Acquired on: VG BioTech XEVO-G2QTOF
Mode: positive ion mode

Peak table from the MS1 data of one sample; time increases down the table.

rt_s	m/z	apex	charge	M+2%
808	97.967	4.0e2	-	-
808	154.990	2.2e2	-	-
808	153.126	1.2e2	-	-
808	304.891	1.1e2	-	-
809	107.949	2.0e2	-	-
809	96.961	2.2e2	-	-
809	137.962	1.2e2	-	-
810	142.963	3.2e2	-	-
810	276.897	1.6e2	-	-
810	183.983	1.4e2	-	-
810	112.955	1.2e2	-	-
810	126.953	1.1e2	-	-
811	145.928	3.3e2	-	-
811	136.951	1.9e2	-	-
811	258.885	2.6e2	-	-
812	182.964	2.1e2	-	-
812	148.977	1.5e2	-	-
812	241.880	1.7e2	-	-
815	107.951	2.1e2	-	-
815	275.893	1.4e2	-	-
815	131.967	1.2e2	-	-
815	154.969	1.9e2	-	-
815	164.945	1.8e2	-	-
815	143.950	1.7e2	-	-
815	131.927	1.7e2	-	-
816	128.971	1.6e2	-	-
816	276.901	1.6e2	-	-
816	171.996	1.5e2	-	-
816	183.985	1.3e2	-	-
816	100.930	1.5e2	-	-
816	89.507	1.2e2	-	-
817	96.957	1.6e2	-	-
817	129.951	1.3e2	-	-
817	139.985	1.2e2	-	-
818	97.968	4.0e2	-	-
818	193.923	1.7e2	-	-
818	131.972	1.5e2	-	-
818	191.936	1.3e2	-	-
818	287.887	1.2e2	-	-
818	172.957	1.1e2	-	-
818	107.949	2.0e2	-	-
818	145.928	3.1e2	-	-
818	161.967	2.2e2	-	-
818	187.962	1.8e2	-	-
819	125.963	1.4e2	-	-
819	149.933	1.8e2	-	-
819	154.991	1.6e2	-	-
819	182.961	1.9e2	-	-
819	156.969	1.8e2	-	-
820	107.950	2.9e2	-	-
820	145.930	2.9e2	-	-
820	172.980	1.4e2	-	-
820	154.986	1.1e2	-	-
821	111.968	1.1e2	-	-
821	169.975	1.8e2	-	-
821	187.960	2.5e2	-	-
821	140.996	1.2e2	-	-
821	126.954	1.2e2	-	-
823	106.992	1.6e2	-	-
823	114.960	1.2e2	-	-
824	154.990	1.4e2	-	-
824	136.955	2.8e2	-	-
825	145.955	3.4e2	-	-
825	100.928	1.2e2	-	-
825	163.963	1.2e2	-	-
825	184.987	3.0e2	-	-
825	145.949	1.6e2	-	-
825	287.891	1.1e2	-	-
826	171.995	1.9e2	-	-
826	172.979	1.2e2	-	-
827	97.967	3.3e2	-	-
827	154.965	1.5e2	-	-
827	128.969	1.3e2	-	-
827	156.964	2.0e2	-	-
827	246.861	1.7e2	-	-
827	131.972	1.6e2	-	-
827	140.960	1.2e2	-	-
827	131.931	1.2e2	-	-
828	100.932	2.6e2	-	-
828	184.984	2.8e2	-	-
828	161.969	2.3e2	-	-
828	143.962	2.9e2	-	-
828	158.000	1.8e2	-	-
828	96.960	1.5e2	-	-
828	116.947	1.3e2	-	-
829	117.934	3.2e2	-	-
829	171.994	1.2e2	-	-
829	153.129	1.3e2	-	-
829	258.888	1.2e2	-	-
830	184.986	2.1e2	-	-
830	139.984	1.1e2	-	-
830	107.948	2.3e2	-	-
831	187.967	1.8e2	-	-
831	246.864	1.2e2	-	-
832	97.968	4.2e2	-	-
833	182.962	2.6e2	-	-
833	156.968	1.7e2	-	-
833	193.930	1.6e2	-	-
833	147.935	1.1e2	-	-
833	145.954	2.0e2	-	-
833	223.068	1.2e2	-	-
834	158.003	2.4e2	-	-
834	143.961	4.0e2	-	-
835	160.967	1.2e2	-	-
835	128.967	1.2e2	-	-
836	145.952	2.0e2	-	-
836	117.930	1.5e2	-	-
836	172.976	1.4e2	-	-
836	145.930	3.0e2	-	-
837	154.968	1.7e2	-	-
837	107.948	2.4e2	-	-
837	147.935	1.5e2	-	-
837	114.961	1.4e2	-	-
838	184.986	2.9e2	-	-
838	100.930	2.3e2	-	-
838	149.930	1.9e2	-	-
839	182.959	1.4e2	-	-
839	187.963	2.0e2	-	-
839	96.960	1.7e2	-	-
839	235.872	1.2e2	-	-
840	145.956	1.7e2	-	-
840	246.862	1.3e2	-	-
841	130.008	1.8e2	-	-
842	107.950	2.6e2	-	-
842	154.966	2.0e2	-	-
842	156.967	2.0e2	-	-
842	187.967	1.3e2	-	-
843	96.962	1.4e2	-	-
843	258.885	1.7e2	1	-
843	140.994	1.3e2	-	-
844	145.931	3.0e2	-	-
844	156.963	1.3e2	-	-
844	107.945	1.5e2	-	-
844	161.972	1.2e2	-	-
844	153.126	1.2e2	-	-
845	164.949	2.5e2	-	-
845	97.970	2.1e2	-	-
845	182.960	1.9e2	-	-
846	149.933	1.8e2	-	-
846	140.997	1.8e2	-	-
846	156.960	1.6e2	-	-
847	107.949	2.7e2	-	-
847	143.959	4.0e2	-	-
847	139.965	3.3e2	-	-
847	184.985	3.3e2	-	-
848	130.007	2.6e2	-	-
848	146.933	3.1e2	-	-
848	154.989	1.3e2	-	-
848	187.960	1.2e2	-	-
849	161.968	2.3e2	-	-
850	303.885	1.2e2	-	-
851	146.940	2.5e2	-	-
851	183.989	1.2e2	-	-
851	153.126	1.4e2	-	-
851	102.012	1.2e2	-	-
851	171.992	1.3e2	-	-
852	145.928	3.4e2	-	-
852	147.931	1.5e2	-	-
852	131.972	1.2e2	-	-
853	142.956	2.9e2	-	-
853	136.954	2.8e2	-	-
853	213.920	1.3e2	-	-
853	258.890	1.2e2	-	-
853	182.959	2.1e2	-	-
853	149.929	1.4e2	-	-
854	107.951	3.0e2	-	-
855	147.933	1.3e2	-	-
855	186.981	1.4e2	-	-
855	154.965	2.2e2	-	-
855	96.959	1.9e2	-	-
855	102.010	1.5e2	-	-
856	158.002	3.1e2	-	-
856	146.935	2.4e2	-	-
856	184.981	2.2e2	-	-
856	96.961	1.6e2	-	-
857	184.986	2.2e2	-	-
857	136.951	2.0e2	-	-
857	89.941	1.3e2	-	-
857	106.992	1.2e2	-	-
858	258.892	1.3e2	-	-
858	142.957	2.0e2	-	-
858	241.884	1.5e2	-	-
860	145.955	2.4e2	-	-
860	161.945	1.2e2	-	-
861	107.948	3.6e2	-	-
861	158.006	2.1e2	-	-
861	139.962	2.8e2	-	-
861	156.966	2.1e2	-	-
861	199.989	1.7e2	-	-
861	171.992	1.9e2	-	-
862	130.008	3.6e2	-	-
862	156.960	1.5e2	-	-
862	164.950	1.3e2	-	-
862	182.964	1.8e2	-	-
862	187.970	2.1e2	-	-
863	161.970	1.9e2	-	-
863	169.975	1.5e2	-	-
863	199.984	1.5e2	-	-
863	100.931	1.3e2	-	-
864	182.960	1.4e2	-	-
864	130.003	1.3e2	-	-
864	145.928	3.9e2	-	-
864	184.987	1.7e2	-	-
864	156.964	1.7e2	-	-
865	161.965	1.4e2	-	-
865	117.934	4.0e2	-	-
865	182.964	1.5e2	-	-
865	130.012	1.2e2	-	-
866	186.980	1.4e2	-	-
866	159.958	1.8e2	-	-
866	153.126	1.6e2	-	-
866	136.953	1.7e2	-	-
867	129.955	1.3e2	-	-
867	139.964	2.8e2	-	-
867	131.970	1.2e2	-	-
867	161.969	2.1e2	-	-
869	106.991	1.2e2	-	-
869	128.945	2.0e2	-	-
869	97.966	1.5e2	-	-
870	126.953	1.2e2	-	-
870	142.961	3.2e2	-	-
870	96.961	3.2e2	-	-
870	143.961	2.6e2	-	-
871	130.007	2.5e2	-	-
871	118.946	2.3e2	-	-
871	145.952	1.9e2	-	-
872	142.956	1.8e2	-	-
872	96.962	1.6e2	-	-
872	241.885	1.3e2	-	-
872	89.938	1.5e2	-	-
873	139.963	3.5e2	-	-
873	96.960	1.9e2	-	-
874	182.963	1.8e2	-	-
874	97.968	2.9e2	-	-
874	154.992	1.2e2	-	-
875	146.936	2.3e2	-	-
875	128.971	1.5e2	-	-
875	158.001	2.7e2	-	-
875	145.952	1.7e2	-	-
876	184.985	2.7e2	-	-
876	147.930	1.6e2	-	-
876	117.939	1.4e2	-	-
876	183.985	1.2e2	-	-
876	202.951	1.2e2	-	-
878	182.963	2.1e2	-	-
878	145.955	1.7e2	-	-
878	142.961	2.9e2	-	-
878	131.968	1.3e2	-	-
879	213.927	1.2e2	-	-
879	171.995	2.0e2	-	-
879	153.125	1.2e2	-	-
880	112.957	1.2e2	-	-
881	130.005	2.0e2	-	-
881	96.957	1.4e2	-	-
881	100.930	1.2e2	-	-
881	140.994	1.2e2	-	-
881	136.953	1.9e2	-	-
881	184.990	1.6e2	-	-
882	297.086	1.4e2	-	-
882	208.942	1.2e2	-	-
883	145.926	2.9e2	-	-
883	161.967	1.4e2	-	-
883	114.966	1.4e2	-	-
883	164.944	1.3e2	-	-
883	163.936	2.8e2	-	-
883	106.992	1.3e2	-	-
883	171.991	1.4e2	-	-
883	169.977	1.4e2	-	-
883	128.970	1.2e2	-	-
884	96.961	2.8e2	-	-
884	184.983	2.1e2	-	-
884	156.966	1.7e2	-	-
884	146.934	1.7e2	-	-
884	164.947	1.6e2	-	-
884	156.964	2.3e2	-	-
884	130.006	1.2e2	-	-
885	161.972	1.6e2	-	-
885	97.965	1.7e2	-	-
885	97.969	3.5e2	-	-
887	114.967	1.4e2	-	-
887	241.889	1.3e2	-	-
888	136.950	1.8e2	-	-
888	169.977	1.2e2	-	-
888	159.964	3.3e2	-	-
888	161.966	1.9e2	-	-
888	146.934	1.7e2	-	-
888	96.959	1.5e2	-	-
889	223.065	1.8e2	-	-
889	112.958	1.2e2	-	-
890	156.968	2.4e2	-	-
890	157.998	1.5e2	-	-
890	130.011	1.4e2	-	-
891	171.993	2.3e2	-	-
891	145.952	1.9e2	-	-
891	159.971	3.1e2	-	-
891	186.978	1.7e2	-	-
892	107.948	2.8e2	-	-
892	136.952	1.6e2	-	-
892	143.964	2.1e2	-	-
893	139.966	1.8e2	-	-
893	145.954	1.5e2	-	-
894	258.886	1.3e2	-	-
894	158.005	2.0e2	-	-
894	161.965	1.5e2	-	-
894	136.954	1.4e2	-	-
894	199.985	1.4e2	-	-
896	156.970	1.6e2	-	-
896	182.965	1.3e2	-	-
897	161.969	1.9e2	-	-
897	106.992	1.2e2	-	-
897	184.985	2.2e2	-	-
898	147.930	1.1e2	-	-
